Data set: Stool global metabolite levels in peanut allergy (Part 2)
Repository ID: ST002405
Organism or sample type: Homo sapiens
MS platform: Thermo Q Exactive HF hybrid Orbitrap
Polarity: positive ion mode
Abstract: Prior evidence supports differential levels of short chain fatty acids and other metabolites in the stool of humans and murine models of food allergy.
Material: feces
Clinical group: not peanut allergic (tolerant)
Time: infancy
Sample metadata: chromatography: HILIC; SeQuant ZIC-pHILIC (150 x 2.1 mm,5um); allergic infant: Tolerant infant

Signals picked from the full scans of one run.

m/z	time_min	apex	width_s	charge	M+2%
236.0912	3.79	1.3e5	14	-	-
183.0922	3.79	1.3e5	15	-	-
291.1565	3.79	1.2e5	19	-	-
144.0481	3.81	3.0e5	14	-	-
272.1599	3.81	1.3e5	12	-	-
212.1400	3.81	1.2e5	9	-	-
229.1554	3.83	3.2e5	13	-	-
182.1292	3.83	2.5e5	15	-	-
189.1321	3.83	1.8e5	19	-	-
254.2255	3.83	1.6e5	4	-	-
472.2470	3.83	1.5e5	23	-	-
230.1391	3.83	1.5e5	12	-	-
169.0976	3.86	3.8e5	18	-	-
271.0819	3.86	3.3e5	22	-	-
183.1132	3.86	3.2e5	13	-	-
254.0760	3.86	3.0e5	18	-	-
318.1924	3.86	2.1e5	17	-	-
354.2861	3.86	1.3e5	15	-	-
198.0531	3.86	1.2e5	9	-	-
218.1393	3.86	1.2e5	7	-	-
160.0972	3.86	1.2e5	11	-	-
89.1080	3.88	6.0e5	20	-	-
337.1769	3.88	5.5e5	12	-	-
301.1634	3.88	4.6e5	20	-	-
72.0815	3.88	4.5e5	22	-	-
103.0871	3.88	3.9e5	11	-	-
213.1237	3.88	2.6e5	7	-	-
211.1076	3.88	2.4e5	15	-	-
215.1396	3.88	2.3e5	10	-	-
152.0169	3.88	2.0e5	6	-	-
218.0931	3.88	1.9e5	10	-	-
472.2422	3.88	1.8e5	15	-	-
184.0973	3.88	1.7e5	16	-	-
354.1430	3.88	1.7e5	21	-	-
213.0987	3.88	1.6e5	16	-	-
339.2008	3.88	1.6e5	8	-	-
194.0814	3.88	1.5e5	17	-	-
136.0221	3.88	1.5e5	19	-	-
360.1935	3.88	1.2e5	9	-	-
180.1596	3.88	1.1e5	17	-	-
196.0970	3.91	4.9e5	6	-	-
167.9941	3.91	4.7e5	10	-	-
271.0801	3.91	4.0e5	10	-	-
243.1336	3.91	3.5e5	17	-	-
288.1075	3.91	3.1e5	13	-	-
225.1241	3.91	2.0e5	10	-	-
272.1138	3.91	1.6e5	10	-	-
117.0914	3.91	1.3e5	19	-	-
220.1179	3.91	1.3e5	12	-	-
256.1170	3.91	1.3e5	20	-	-
210.0765	3.91	1.2e5	21	-	-
721.2938	3.91	1.2e5	6	-	-
171.1131	3.93	4.8e5	27	-	-
168.1228	3.93	4.2e5	4	-	-
168.1128	3.93	4.0e5	6	-	-
288.1545	3.93	3.3e5	26	-	-
255.1333	3.93	2.9e5	27	-	-
255.1462	3.93	2.8e5	12	-	-
387.1681	3.93	2.0e5	18	-	-
505.1945	3.93	1.8e5	28	-	-
302.1692	3.93	1.6e5	17	-	-
425.1896	3.93	1.2e5	7	-	-
104.0710	3.95	4.9e5	16	-	-
323.1585	3.95	4.7e5	38	-	-
551.3216	3.95	4.1e5	13	-	-
295.1640	3.95	3.7e5	27	-	-
213.1604	3.95	3.3e5	10	-	-
239.1396	3.95	2.9e5	18	-	-
315.1458	3.95	2.8e5	6	-	-
145.1338	3.95	2.6e5	32	-	-
257.1719	3.95	2.5e5	20	-	-
201.1234	3.95	2.5e5	9	-	-
213.1592	3.98	7.0e5	13	-	-
196.0971	3.98	4.0e5	8	-	-
230.0843	3.98	4.0e5	12	-	-
352.1406	3.98	3.8e5	12	-	-
298.1774	3.98	3.6e5	16	-	-
272.1119	3.98	3.1e5	8	-	-
77.9392	3.98	2.2e5	11	-	-
353.2161	4.01	7.1e5	23	-	-
199.8122	4.01	4.0e5	19	-	-
198.4791	4.01	3.8e5	24	-	-
174.1321	4.01	3.6e5	6	-	-
96.2187	4.01	2.7e5	9	-	-
175.1078	4.01	2.7e5	15	-	-
86.3600	4.01	1.8e5	9	-	-
96.2172	4.01	1.5e5	12	-	-
352.1372	4.03	4.8e5	14	-	-
77.7412	4.03	1.7e5	9	-	-
70.6914	4.03	1.5e5	8	-	-
287.1066	4.06	7.2e5	21	-	-
100.0649	4.06	6.7e5	27	-	-
198.4773	4.06	5.1e5	12	-	-
82.0658	4.06	4.8e5	8	-	-
86.3573	4.06	1.8e5	8	-	-
96.2204	4.08	2.3e5	9	-	-
121.7752	4.08	2.1e5	14	-	-
142.1058	4.08	1.8e5	12	-	-
184.4685	4.08	1.7e5	17	-	-
99.8569	4.11	6.9e5	19	-	-
